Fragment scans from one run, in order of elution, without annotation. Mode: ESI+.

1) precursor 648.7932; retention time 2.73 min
628.2509 (99), 597.3310 (97), 575.9881 (121), 551.4800 (108), 536.1918 (115), 527.1805 (121), 498.7386 (97), 487.1622 (104), 461.9060 (141), 443.1530 (174), 440.0575 (95), 395.1024 (95), 389.0644 (126), 384.0773 (119), 379.1341 (99), 371.0647 (141), 368.0497 (119), 364.8038 (121), 303.0797 (99), 286.1363 (168), 267.0744 (101), 254.9834 (115), 233.0684 (999), 218.1156 (141), 186.0751 (97), 168.0620 (132), 138.0554 (143), 116.0739 (119)

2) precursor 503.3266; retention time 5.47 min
487.3509 (80), 441.2593 (70), 427.9736 (83), 424.2928 (74), 414.1787 (78), 402.9047 (90), 402.0752 (71), 373.1430 (66), 369.0381 (93), 363.2489 (76), 331.1838 (80), 321.2069 (96), 316.0088 (80), 303.9004 (78), 300.2176 (106), 261.1698 (245), 260.1631 (682), 246.1826 (90), 245.1725 (164), 244.1700 (999), 212.9734 (77), 202.1065 (76), 187.8500 (100), 170.1352 (91), 159.0682 (68), 148.0225 (78), 88.0584 (94), 86.0995 (68)

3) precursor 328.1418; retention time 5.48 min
298.1310 (725), 296.1398 (293), 295.1042 (289), 292.8480 (220), 289.1255 (285), 276.1423 (274), 275.1259 (559), 269.1220 (440), 268.1170 (999), 266.1527 (228), 262.1079 (239), 259.1155 (968), 258.1229 (448), 257.1197 (737), 252.1253 (351), 250.1103 (281), 245.1172 (413), 239.1145 (424), 238.1101 (405), 232.1082 (235), 228.1216 (255), 226.1084 (228), 220.1094 (259), 216.1152 (228), 202.0958 (513), 193.1424 (270), 157.0988 (281), 132.0700 (259)

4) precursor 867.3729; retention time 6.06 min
773.2200 (41), 769.2839 (54), 758.1432 (42), 753.2307 (45), 723.9781 (41), 706.2239 (50), 661.1967 (58), 605.5396 (51), 569.2517 (46), 538.0293 (41), 471.0415 (42), 455.1766 (179), 454.1687 (355), 453.1674 (999), 452.3302 (41), 452.1104 (46), 438.1930 (47), 437.1958 (127), 416.2195 (45), 381.3042 (48), 331.9507 (74), 255.0402 (40), 228.9385 (63), 203.0682 (60), 200.1413 (43), 190.0192 (41), 176.0664 (49), 69.9758 (43)

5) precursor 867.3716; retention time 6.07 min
814.9946 (26), 768.6176 (30), 765.0066 (27), 742.0022 (33), 727.0200 (31), 686.4129 (30), 648.9360 (32), 617.1245 (35), 491.1804 (29), 473.0199 (28), 457.0568 (26), 455.2325 (48), 455.1678 (172), 454.1706 (218), 453.9216 (27), 453.1681 (999), 452.8127 (29), 450.1095 (28), 447.1370 (36), 438.1828 (35), 437.1925 (88), 431.7734 (27), 405.9347 (33), 389.0015 (26), 352.9159 (28), 330.9232 (29), 162.0479 (32), 90.0525 (35)

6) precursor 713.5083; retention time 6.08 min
603.5314 (54), 580.8355 (57), 567.0448 (68), 513.1971 (54), 507.2714 (58), 437.1905 (104), 433.1292 (62), 416.8285 (68), 393.3064 (58), 358.9764 (122), 354.0258 (61), 332.0125 (73), 300.3074 (214), 299.3049 (999), 299.2641 (58), 297.2843 (55), 282.2784 (421), 280.2619 (56), 231.1184 (81), 177.0464 (82), 173.1430 (58), 166.0886 (54), 155.0028 (67), 154.9682 (66), 141.0659 (51), 132.9944 (65), 119.0763 (62), 99.9837 (63)

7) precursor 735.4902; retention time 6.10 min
660.1148 (60), 638.3160 (59), 579.1872 (74), 565.0302 (56), 530.1701 (62), 528.9899 (65), 471.1288 (56), 439.2127 (64), 438.1966 (285), 437.1952 (999), 435.3003 (73), 431.9722 (57), 349.7232 (73), 343.1154 (85), 340.2933 (65), 323.3083 (132), 321.2676 (80), 291.2209 (71), 278.1180 (83), 209.1442 (76), 194.9312 (56), 176.0588 (82), 140.0597 (64), 129.1350 (75), 117.0849 (56), 104.0535 (63), 91.0513 (60), 46.9740 (57)

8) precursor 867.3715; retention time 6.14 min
843.0095 (14), 824.5901 (16), 822.4737 (14), 790.9537 (27), 770.0287 (14), 728.2529 (13), 601.1990 (15), 524.9095 (17), 464.3483 (16), 457.7113 (13), 456.1686 (15), 455.1681 (138), 454.1703 (253), 454.0951 (13), 453.2643 (21), 453.1670 (999), 452.5418 (14), 438.1983 (13), 437.2344 (23), 437.1894 (32), 431.0011 (17), 236.1682 (20), 227.1704 (19), 223.9908 (15), 176.9935 (13), 168.9366 (15), 120.9666 (21), 119.0850 (18)

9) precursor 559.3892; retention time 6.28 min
539.1514 (36), 385.9967 (38), 385.0717 (37), 373.1164 (42), 357.1412 (37), 342.9312 (35), 295.0872 (41), 294.1771 (53), 293.1781 (37), 292.1919 (40), 289.2019 (110), 288.1970 (795), 284.1974 (37), 273.2049 (205), 272.2583 (41), 272.2002 (999), 271.3046 (41), 271.1928 (98), 270.1871 (191), 234.7837 (35), 211.8495 (37), 202.2423 (47), 193.1038 (42), 172.0724 (37), 166.0555 (41), 162.0556 (36), 130.9485 (34), 86.1051 (48)

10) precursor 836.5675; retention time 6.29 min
778.6203 (108), 778.2376 (99), 753.0085 (88), 709.1656 (108), 673.3625 (90), 638.1503 (92), 594.9725 (97), 575.8168 (124), 556.7633 (99), 382.2099 (94), 347.2999 (118), 341.2694 (87), 295.1865 (159), 294.2260 (164), 294.1852 (999), 292.1643 (308), 289.2195 (92), 288.1900 (92), 281.0463 (90), 264.2654 (99), 255.2154 (99), 255.1074 (95), 216.7469 (101), 184.0762 (336), 147.0833 (94), 134.0213 (115), 132.9900 (95), 104.1042 (87)

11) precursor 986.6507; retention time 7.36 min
898.3559 (48), 811.5985 (47), 561.2979 (44), 549.2946 (50), 543.4285 (46), 527.2933 (45), 527.2757 (48), 506.4075 (56), 505.3131 (77), 504.3062 (87), 484.3200 (69), 483.3245 (398), 482.3230 (999), 466.3222 (42), 465.3104 (108), 464.3134 (266), 463.1326 (43), 421.2711 (86), 414.1904 (54), 409.2052 (66), 365.1111 (45), 342.3100 (72), 341.3680 (42), 341.3059 (262), 216.0591 (47), 199.1835 (43), 171.0359 (45), 78.0500 (49)

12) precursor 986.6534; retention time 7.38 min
685.2142 (71), 556.4814 (59), 549.2944 (81), 483.3244 (247), 482.3818 (112), 482.3247 (999), 482.2430 (55), 481.9637 (71), 481.2483 (104), 465.3158 (95), 464.3133 (298), 464.2501 (64), 425.2186 (55), 421.2691 (101), 379.2114 (64), 379.1688 (68), 343.3091 (94), 342.3051 (58), 341.3481 (72), 341.3052 (576), 311.3123 (106), 310.3060 (75), 253.8673 (55), 240.0918 (67), 216.0597 (71), 179.2061 (84), 171.1375 (61), 156.9592 (70)

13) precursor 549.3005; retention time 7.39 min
549.3015 (145), 546.4219 (73), 487.3376 (76), 487.2818 (305), 430.7208 (67), 422.2928 (64), 381.1774 (112), 380.1751 (274), 379.1708 (999), 378.9173 (71), 364.2876 (75), 356.3261 (64), 342.3091 (77), 319.2255 (66), 306.1327 (66), 289.2497 (67), 271.3142 (64), 248.2107 (67), 246.8565 (84), 233.1111 (174), 164.0863 (80), 163.0541 (81), 147.0856 (77), 147.0012 (66), 146.9843 (84), 133.0862 (85), 129.1010 (63), 104.9906 (141)

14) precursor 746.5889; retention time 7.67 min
746.5897 (99), 727.2496 (81), 702.5201 (72), 607.5573 (157), 606.5527 (181), 605.6910 (92), 605.5419 (287), 603.5110 (78), 594.3361 (87), 577.0562 (88), 572.1959 (73), 571.2785 (76), 537.3699 (79), 459.3582 (78), 347.3250 (70), 340.2851 (95), 308.2993 (73), 206.0619 (84), 185.0791 (172), 184.0721 (999), 183.8903 (96), 176.0584 (92), 166.9067 (88), 159.0855 (73), 135.1163 (95), 133.0847 (120), 94.0747 (99), 70.8849 (69)

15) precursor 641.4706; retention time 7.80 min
590.1664 (98), 519.1324 (96), 486.2232 (96), 434.1307 (107), 407.6504 (123), 407.2852 (105), 379.1801 (129), 351.2483 (121), 349.2023 (117), 345.2584 (187), 345.2325 (476), 344.2581 (123), 344.2234 (496), 343.2232 (999), 343.0448 (96), 321.2361 (148), 318.1854 (125), 287.0931 (94), 282.1031 (96), 273.8081 (121), 203.1164 (123), 197.0403 (103), 184.0699 (117), 180.1012 (98), 176.0690 (98), 168.9599 (103), 163.0590 (117), 116.0673 (103)

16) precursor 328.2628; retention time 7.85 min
328.2638 (999), 326.3774 (206), 326.2434 (236), 286.3154 (116), 271.0879 (120), 249.1696 (127), 247.1435 (162), 247.0998 (164), 229.1129 (139), 228.1060 (116), 218.8615 (171), 215.2505 (143), 214.1146 (160), 186.2176 (113), 186.0883 (113), 185.0818 (118), 184.0747 (259), 173.0800 (116), 172.0739 (442), 169.0864 (136), 160.0723 (116), 160.0422 (139), 159.0645 (301), 148.0875 (150), 130.0602 (118), 117.0781 (176), 99.0713 (153), 91.0720 (162)

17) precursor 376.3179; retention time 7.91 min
376.3212 (621), 343.2216 (544), 320.2988 (488), 311.3016 (488), 281.2358 (566), 280.1102 (555), 264.2747 (389), 258.1290 (444), 255.1038 (621), 233.0808 (544), 222.0168 (411), 200.0401 (533), 197.0990 (677), 195.0919 (710), 182.1236 (710), 182.0830 (633), 175.0577 (599), 171.1451 (688), 166.9967 (511), 165.8965 (666), 148.0393 (455), 145.1056 (477), 136.0376 (810), 116.9922 (999), 99.0813 (444), 97.0694 (621), 95.0839 (511), 88.0732 (633)

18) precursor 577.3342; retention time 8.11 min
575.4034 (112), 543.2712 (149), 533.3461 (151), 516.3167 (100), 462.2861 (147), 411.2788 (116), 409.2134 (235), 408.1991 (172), 407.2534 (119), 407.2026 (515), 381.1919 (95), 380.1724 (319), 379.1688 (999), 321.1425 (114), 298.2368 (133), 288.0877 (156), 264.1100 (98), 261.1413 (144), 245.1603 (126), 233.1097 (102), 226.0364 (121), 158.9678 (112), 149.0190 (126), 147.1000 (102), 133.0219 (114), 123.1143 (140), 113.0737 (98), 104.9923 (221)

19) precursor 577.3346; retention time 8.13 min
577.3328 (341), 575.4016 (196), 517.3270 (116), 421.1333 (116), 407.2037 (436), 397.1713 (133), 387.1296 (103), 381.1673 (114), 380.1748 (434), 379.2331 (124), 379.1704 (999), 374.2995 (107), 323.1655 (110), 261.1495 (124), 257.1813 (135), 215.0146 (101), 205.0618 (150), 197.0460 (116), 184.0705 (209), 181.1026 (148), 154.1329 (129), 152.0521 (124), 150.0244 (164), 149.0215 (105), 147.0108 (118), 144.8161 (122), 133.0999 (139), 104.9897 (122)

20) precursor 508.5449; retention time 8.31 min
508.5439 (999), 505.3435 (65), 452.3477 (66), 451.3369 (400), 424.3458 (80), 423.3595 (66), 385.1375 (67), 341.3534 (95), 322.9976 (82), 301.1377 (77), 293.2152 (66), 285.2975 (89), 256.2583 (123), 238.2502 (70), 237.7810 (89), 215.1021 (63), 212.1560 (76), 210.1139 (76), 210.0764 (74), 176.0665 (74), 168.0748 (85), 162.0543 (70), 158.0119 (85), 148.0611 (90), 141.1627 (77), 124.0823 (130), 102.0897 (74), 85.0972 (69)

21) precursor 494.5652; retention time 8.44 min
494.5645 (999), 491.4316 (89), 480.5508 (88), 389.2823 (91), 370.1538 (93), 363.1658 (153), 358.2010 (111), 322.3392 (110), 308.1114 (96), 307.1063 (89), 278.1774 (94), 256.2769 (106), 242.2805 (152), 242.2479 (111), 233.2387 (113), 212.0432 (116), 211.0081 (94), 190.0879 (104), 177.1100 (91), 168.0336 (89), 152.0088 (168), 151.0464 (89), 145.0770 (96), 96.0751 (86), 89.0592 (141), 88.9973 (120), 85.0972 (103), 72.0884 (111)

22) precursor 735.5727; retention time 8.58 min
693.4241 (108), 603.5305 (106), 592.5741 (106), 532.9690 (106), 521.2584 (131), 461.1877 (131), 409.8766 (118), 392.2855 (112), 382.3061 (114), 380.2809 (145), 379.2802 (999), 377.0538 (104), 376.3193 (159), 340.2953 (108), 313.2790 (131), 264.2680 (112), 256.2383 (129), 238.9469 (125), 227.1612 (108), 218.2444 (112), 217.1914 (125), 213.0688 (106), 207.1190 (112), 186.0731 (133), 185.0728 (131), 184.0724 (355), 168.0437 (139), 131.8596 (118)

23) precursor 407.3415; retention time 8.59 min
407.3406 (999), 405.3343 (26), 395.3549 (24), 389.6759 (31), 383.4110 (39), 379.2962 (22), 373.2502 (31), 369.2057 (22), 368.3964 (23), 333.3139 (23), 332.4073 (32), 321.2243 (34), 266.8305 (22), 266.2723 (36), 264.3062 (42), 264.2671 (98), 259.8308 (35), 210.1224 (27), 195.0876 (53), 185.0754 (29), 184.0744 (152), 183.0829 (50), 182.0830 (106), 141.0681 (24), 133.0998 (28), 132.1269 (29), 124.9994 (64), 59.9470 (28)

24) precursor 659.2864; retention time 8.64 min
659.2859 (999), 639.3102 (151), 590.5040 (45), 584.2479 (45), 583.2438 (128), 582.2456 (89), 574.7900 (55), 530.7226 (46), 526.1786 (75), 482.3251 (49), 427.1671 (42), 396.1770 (42), 395.0853 (44), 393.0811 (44), 385.2735 (44), 381.0555 (41), 379.2829 (67), 376.3513 (55), 376.3232 (43), 325.1980 (42), 309.1934 (40), 301.1752 (45), 268.2609 (42), 227.1762 (39), 184.0708 (59), 159.1005 (62), 150.0777 (41), 142.1206 (46)

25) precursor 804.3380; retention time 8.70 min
802.6660 (212), 801.6761 (226), 800.6523 (118), 778.4810 (122), 747.6064 (97), 743.4000 (94), 662.6048 (218), 661.6061 (346), 660.2893 (299), 659.6039 (132), 659.2906 (244), 541.2485 (125), 536.4633 (92), 494.2560 (104), 447.2800 (92), 302.2220 (104), 289.2496 (104), 279.2327 (111), 271.1080 (117), 220.9430 (106), 190.0249 (111), 185.0767 (195), 184.0731 (999), 168.0381 (211), 167.0423 (104), 165.1108 (167), 151.0097 (94), 86.0940 (113)

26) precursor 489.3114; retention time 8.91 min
489.3133 (999), 487.3461 (56), 487.3144 (114), 469.3133 (51), 453.3625 (58), 443.3492 (54), 418.2215 (71), 411.0933 (81), 362.1960 (85), 327.2772 (71), 322.1942 (56), 314.2723 (59), 286.0836 (62), 264.2683 (56), 255.2562 (91), 242.2339 (54), 230.0860 (69), 227.9981 (58), 227.2083 (76), 221.1379 (73), 213.0661 (74), 194.9503 (56), 191.1692 (60), 181.0789 (96), 176.9935 (77), 161.0422 (69), 132.0082 (56), 123.1165 (50)

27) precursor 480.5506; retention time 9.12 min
480.5488 (999), 478.1870 (88), 464.1982 (103), 439.3192 (84), 392.3683 (107), 382.3879 (109), 381.3081 (122), 355.2834 (95), 350.3286 (103), 346.3182 (105), 326.2891 (160), 312.0454 (138), 308.2960 (107), 297.2610 (94), 282.3096 (101), 279.1959 (95), 276.9451 (99), 254.2836 (99), 250.0993 (97), 242.2895 (95), 239.1499 (107), 197.0737 (99), 196.1261 (88), 135.0009 (115), 125.0985 (138), 124.9984 (94), 95.0839 (107), 73.0248 (101)

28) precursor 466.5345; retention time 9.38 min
466.5367 (999), 464.3241 (137), 452.3850 (103), 451.2864 (103), 450.4971 (95), 437.5292 (95), 399.2693 (121), 396.2880 (103), 393.7910 (139), 371.2096 (83), 341.2796 (135), 326.2816 (89), 297.2589 (89), 242.2812 (208), 228.1000 (109), 214.1699 (89), 212.2397 (105), 212.0921 (99), 201.1239 (107), 199.0992 (145), 195.1612 (101), 195.0779 (155), 193.1227 (91), 184.0736 (89), 170.0234 (99), 145.0983 (105), 144.1350 (121), 120.0957 (121)

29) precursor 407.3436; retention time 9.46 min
405.3382 (65), 389.3387 (69), 387.3243 (69), 363.2032 (56), 361.3531 (65), 346.7663 (79), 305.1456 (60), 292.3003 (79), 291.0781 (86), 279.1231 (91), 266.2737 (121), 265.2717 (84), 264.2702 (184), 264.2328 (77), 262.2592 (81), 251.2483 (59), 211.1641 (64), 210.1485 (57), 187.0960 (71), 185.0795 (57), 184.1089 (69), 184.0732 (999), 182.0486 (62), 161.0953 (62), 132.1065 (71), 126.0542 (104), 124.9962 (60), 86.0933 (149)

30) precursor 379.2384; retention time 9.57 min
377.3168 (77), 347.2475 (77), 346.2333 (82), 335.1918 (103), 321.1581 (73), 308.1495 (258), 307.1280 (109), 304.1220 (69), 293.1300 (67), 292.1371 (71), 291.1424 (116), 265.0930 (97), 264.2683 (120), 264.1326 (79), 262.1173 (95), 255.1451 (92), 252.0867 (137), 251.0834 (999), 231.2846 (80), 223.0914 (195), 211.1178 (107), 193.0151 (71), 185.0703 (114), 184.0738 (312), 177.1575 (67), 176.0665 (86), 161.1306 (123), 149.0641 (84)

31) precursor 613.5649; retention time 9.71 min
613.5639 (999), 611.4468 (68), 600.7947 (82), 571.4549 (65), 522.6168 (94), 439.4028 (67), 425.3862 (64), 341.2653 (65), 339.2888 (75), 336.3221 (79), 327.3564 (79), 309.3407 (69), 309.2777 (65), 284.2643 (62), 261.1302 (74), 254.2791 (68), 232.1258 (68), 209.0951 (62), 205.0447 (87), 161.1230 (77), 149.1346 (64), 133.0861 (70), 118.0871 (73), 116.0353 (102), 93.0672 (88), 89.0592 (89), 87.0431 (88), 85.0953 (65)

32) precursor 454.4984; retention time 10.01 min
454.4975 (999), 452.5161 (114), 450.2241 (95), 436.4883 (164), 420.3307 (89), 399.2943 (73), 328.1091 (71), 308.3370 (85), 296.3282 (81), 282.3159 (175), 269.0926 (82), 259.2741 (88), 258.2849 (133), 255.2864 (100), 254.2868 (95), 240.2676 (95), 228.0106 (71), 227.2579 (107), 202.1604 (78), 199.2457 (77), 184.2009 (71), 184.0714 (84), 181.1221 (98), 175.0922 (71), 114.0929 (111), 103.0744 (84), 100.1111 (87), 80.9515 (85)

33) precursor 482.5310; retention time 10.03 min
482.5310 (634), 480.5519 (999), 480.1288 (92), 464.5097 (120), 437.3101 (97), 419.2962 (92), 408.0487 (112), 399.3459 (92), 385.3175 (133), 364.3373 (100), 362.3481 (87), 350.3778 (95), 339.2894 (159), 312.3447 (100), 282.3166 (199), 256.3032 (129), 255.2839 (113), 254.2835 (231), 241.1404 (90), 240.2715 (92), 227.2548 (169), 226.2505 (89), 220.1757 (101), 174.1439 (118), 167.1049 (93), 149.1299 (90), 148.0420 (95), 69.8812 (95)

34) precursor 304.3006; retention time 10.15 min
302.2094 (614), 302.1663 (166), 288.1583 (177), 286.1776 (137), 231.1847 (171), 214.0867 (243), 212.2353 (269), 205.1783 (195), 204.0892 (140), 202.1090 (140), 195.0946 (145), 191.1553 (137), 190.0767 (129), 189.1042 (142), 189.0750 (256), 188.0701 (482), 187.0577 (227), 182.0725 (163), 176.0622 (261), 175.0634 (999), 174.0551 (214), 166.0757 (171), 165.0679 (153), 161.0497 (148), 158.0542 (140), 147.0637 (158), 146.0673 (177), 143.0702 (153)

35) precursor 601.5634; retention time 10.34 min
601.5626 (999), 561.4003 (108), 557.4603 (133), 474.3469 (106), 473.5160 (104), 367.3703 (244), 362.2255 (104), 343.2171 (117), 341.3501 (216), 336.3396 (121), 311.3079 (114), 293.1804 (119), 270.1883 (104), 260.1604 (152), 256.2634 (135), 189.7997 (121), 178.9076 (142), 165.1238 (114), 163.0511 (119), 162.9927 (117), 162.0474 (142), 158.9624 (102), 125.0915 (108), 124.1130 (131), 124.0853 (223), 119.9997 (112), 117.0887 (119), 109.1032 (110)

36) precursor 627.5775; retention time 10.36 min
627.5800 (999), 625.6410 (44), 624.4438 (54), 596.3392 (44), 546.2212 (43), 521.5870 (43), 508.5485 (54), 501.4048 (41), 435.0338 (50), 385.1487 (55), 383.3018 (44), 371.1751 (41), 342.3560 (43), 341.3530 (68), 317.2320 (43), 293.2386 (51), 282.3200 (48), 269.1668 (47), 255.2115 (62), 165.1265 (66), 163.0157 (58), 159.0804 (48), 133.0814 (48), 124.1596 (50), 112.0991 (49), 109.0245 (51), 101.0658 (60), 99.0753 (43)

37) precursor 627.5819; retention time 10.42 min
627.5825 (999), 625.9207 (24), 625.6713 (23), 520.2806 (25), 445.3158 (23), 401.2355 (22), 367.3674 (50), 350.3397 (38), 341.3948 (24), 341.3554 (24), 340.0775 (23), 324.3283 (36), 320.2037 (28), 309.9502 (27), 288.2539 (25), 287.1884 (29), 274.2237 (26), 269.1679 (26), 251.0694 (26), 245.8774 (28), 185.1466 (22), 177.0443 (23), 159.1187 (25), 140.0693 (26), 138.9892 (25), 130.0993 (26), 127.1505 (29), 109.0652 (32)

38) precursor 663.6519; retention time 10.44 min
663.6600 (150), 661.5497 (233), 660.6480 (153), 605.5937 (233), 573.3637 (136), 525.5755 (172), 524.4739 (555), 523.4728 (999), 502.0659 (150), 467.4047 (153), 455.3046 (145), 451.2713 (148), 421.3507 (225), 419.7242 (150), 403.4165 (153), 341.3764 (136), 337.2680 (143), 311.3045 (160), 299.2597 (182), 297.1173 (143), 293.2432 (141), 277.2108 (153), 265.2556 (136), 196.1351 (153), 155.0131 (165), 134.0169 (133), 123.1187 (218), 109.1007 (155)

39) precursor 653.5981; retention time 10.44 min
653.6007 (999), 651.4561 (118), 650.7367 (98), 632.5595 (89), 606.6021 (121), 605.6364 (91), 605.5897 (182), 589.4829 (84), 522.5593 (108), 510.4610 (94), 500.4236 (98), 492.5484 (92), 468.9703 (103), 460.0846 (86), 381.2551 (91), 367.3724 (183), 343.3589 (119), 342.3578 (92), 336.3669 (101), 335.2267 (86), 324.3217 (151), 300.1356 (103), 288.1898 (103), 283.1735 (98), 277.2142 (82), 264.2644 (87), 249.1110 (96), 227.1622 (94)

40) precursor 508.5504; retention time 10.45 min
508.5497 (999), 506.5195 (23), 506.4672 (24), 505.4477 (22), 505.3868 (28), 493.0382 (22), 484.4031 (25), 471.0648 (27), 387.9407 (22), 381.3352 (22), 362.3447 (24), 340.3598 (31), 324.8876 (22), 298.3063 (24), 286.2997 (21), 284.2991 (28), 270.3138 (61), 268.1058 (21), 259.0024 (26), 257.2740 (21), 256.2662 (86), 255.2952 (22), 254.2865 (22), 231.1765 (22), 192.1826 (26), 133.0912 (23), 127.1527 (24), 116.1084 (22)

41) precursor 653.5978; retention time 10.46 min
653.5987 (999), 651.4546 (99), 650.5228 (81), 639.5380 (79), 608.2302 (112), 606.6018 (132), 605.5952 (234), 588.6241 (76), 536.5982 (88), 520.6479 (85), 510.3263 (79), 476.9463 (108), 430.0744 (78), 415.3293 (76), 386.2746 (73), 368.7563 (79), 368.3663 (146), 367.3682 (82), 324.3292 (97), 323.3094 (73), 321.2432 (90), 282.2816 (82), 282.1508 (117), 279.9680 (84), 271.2461 (76), 264.2691 (94), 184.0716 (94), 86.0979 (112)

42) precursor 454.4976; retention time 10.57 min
454.4995 (999), 452.5218 (168), 415.3148 (80), 410.4194 (92), 409.4575 (105), 409.3328 (83), 394.4335 (83), 359.1561 (86), 356.2162 (80), 344.2268 (83), 310.1900 (83), 296.3405 (105), 258.2783 (244), 254.2803 (161), 240.2604 (105), 231.2465 (95), 230.2482 (95), 227.2538 (90), 226.2749 (93), 226.2491 (283), 226.1852 (92), 212.2365 (99), 202.2143 (147), 199.2298 (78), 198.2253 (114), 193.0367 (100), 187.0954 (81), 104.0105 (123)

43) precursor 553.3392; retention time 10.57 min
551.6219 (309), 550.6225 (537), 535.5687 (156), 521.5934 (142), 508.5377 (197), 506.5717 (151), 499.2776 (177), 498.2820 (445), 497.2791 (999), 495.5711 (149), 494.5640 (254), 464.5185 (156), 461.2169 (131), 441.2123 (280), 415.3240 (177), 358.1096 (158), 296.2653 (219), 282.3141 (173), 280.2572 (129), 270.3091 (149), 268.2996 (199), 256.2665 (131), 254.2847 (173), 227.1339 (147), 226.2211 (149), 176.0633 (158), 103.0760 (160), 97.0672 (147)

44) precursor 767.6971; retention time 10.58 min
732.6458 (73), 630.5527 (77), 627.5084 (75), 480.5336 (73), 480.5030 (99), 302.2175 (70), 290.2009 (67), 289.2399 (121), 289.1937 (246), 288.1942 (999), 287.1843 (113), 286.1806 (535), 285.1657 (70), 274.1806 (67), 265.2574 (71), 261.1697 (166), 260.1642 (385), 220.1305 (91), 208.0122 (72), 199.7895 (68), 185.0806 (71), 184.0787 (73), 164.0068 (90), 134.0138 (90), 132.0992 (73), 101.0676 (78), 86.0956 (87), 85.0987 (85)

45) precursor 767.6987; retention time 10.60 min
749.5030 (56), 725.4920 (86), 642.5399 (63), 627.5870 (56), 605.5557 (111), 523.3116 (60), 494.5674 (57), 480.5086 (99), 448.1667 (56), 314.2120 (97), 290.2022 (113), 289.2014 (271), 288.1957 (999), 288.1480 (64), 287.1802 (195), 286.1790 (730), 277.1534 (68), 272.8581 (75), 262.9962 (64), 261.1653 (93), 260.1618 (451), 188.0676 (57), 184.0735 (56), 169.0837 (58), 158.9626 (69), 155.1808 (67), 135.0839 (67), 124.0887 (64)

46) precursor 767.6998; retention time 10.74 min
765.5182 (28), 708.4589 (22), 643.5163 (21), 642.5121 (26), 641.5080 (65), 561.2260 (24), 494.5482 (21), 481.5121 (33), 480.5131 (39), 289.1994 (271), 288.8871 (30), 288.1953 (999), 288.1289 (19), 287.1812 (124), 286.2216 (21), 286.1788 (410), 261.1648 (25), 260.1647 (127), 257.8314 (20), 246.1567 (43), 221.0931 (20), 186.1098 (19), 184.0730 (20), 164.0055 (20), 146.0623 (27), 102.9792 (26), 101.0677 (19), 99.0455 (19)

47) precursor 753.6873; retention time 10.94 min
751.5393 (107), 735.0173 (100), 713.3873 (171), 712.3789 (144), 711.3835 (100), 710.3859 (215), 709.3870 (132), 696.2441 (95), 616.5024 (111), 495.5870 (123), 376.3136 (114), 303.2111 (97), 280.2966 (106), 278.1740 (125), 277.1578 (152), 276.1589 (480), 274.1807 (999), 272.2005 (114), 272.1661 (163), 270.1759 (107), 260.1666 (159), 218.9177 (102), 200.9522 (102), 198.8779 (99), 184.0711 (93), 172.2131 (119), 120.9732 (125), 99.1209 (118)

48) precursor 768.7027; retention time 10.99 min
765.5345 (61), 764.6790 (54), 649.4194 (49), 629.5340 (52), 605.5471 (47), 463.3618 (59), 315.2216 (59), 314.2065 (74), 309.2136 (49), 290.2031 (72), 289.1994 (208), 288.1953 (999), 288.0696 (54), 287.1800 (130), 286.1811 (330), 270.1453 (69), 262.1667 (49), 261.1663 (85), 260.1632 (540), 258.1497 (49), 246.1407 (95), 184.0753 (80), 180.1965 (47), 179.1387 (59), 174.0968 (55), 170.1162 (54), 168.1411 (53), 111.1180 (58)

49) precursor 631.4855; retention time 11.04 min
631.4910 (999), 629.5781 (178), 629.4707 (508), 629.1897 (116), 628.5734 (162), 615.4685 (95), 613.5812 (91), 593.4960 (104), 592.3779 (120), 588.9767 (82), 575.4843 (82), 492.1169 (151), 487.3572 (86), 463.0365 (100), 403.2379 (93), 376.2502 (113), 375.2406 (93), 365.3641 (135), 355.0699 (113), 350.3436 (89), 332.2936 (144), 329.2423 (86), 309.2135 (102), 298.0775 (87), 252.2691 (89), 251.1967 (126), 217.1790 (126), 133.9469 (109)

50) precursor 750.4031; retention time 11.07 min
748.4825 (167), 712.3760 (419), 711.4541 (203), 711.3754 (381), 710.3785 (709), 709.3727 (999), 669.2289 (250), 667.2347 (138), 659.4617 (131), 631.5645 (118), 631.4896 (108), 615.4835 (273), 606.5645 (106), 589.4730 (114), 544.4083 (119), 407.2309 (104), 375.2016 (112), 288.1940 (104), 275.1812 (138), 274.1782 (461), 273.1689 (121), 272.1627 (337), 260.1645 (155), 185.0820 (116), 184.0771 (301), 176.0391 (114), 130.1004 (121), 87.0404 (131)

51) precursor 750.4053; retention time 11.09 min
713.2252 (133), 712.3834 (148), 711.4680 (126), 711.3736 (630), 710.3834 (604), 709.3765 (999), 696.1705 (131), 694.6084 (116), 693.3553 (161), 692.5248 (124), 668.2479 (161), 667.2363 (142), 605.5748 (116), 589.4570 (135), 494.5647 (140), 416.3252 (131), 413.2484 (124), 276.1916 (111), 276.1603 (135), 275.2212 (109), 274.1799 (399), 272.1683 (303), 260.1665 (273), 247.2407 (118), 192.0745 (120), 189.0831 (120), 185.0730 (118), 184.0684 (111)

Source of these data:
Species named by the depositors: Homo sapiens
Instrument: maXis
Preparation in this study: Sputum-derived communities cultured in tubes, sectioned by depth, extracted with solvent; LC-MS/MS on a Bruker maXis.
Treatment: untreated
Material: sputum culture section
Title: 3D WinCF Tubes
Keywords: cystic fibrosis
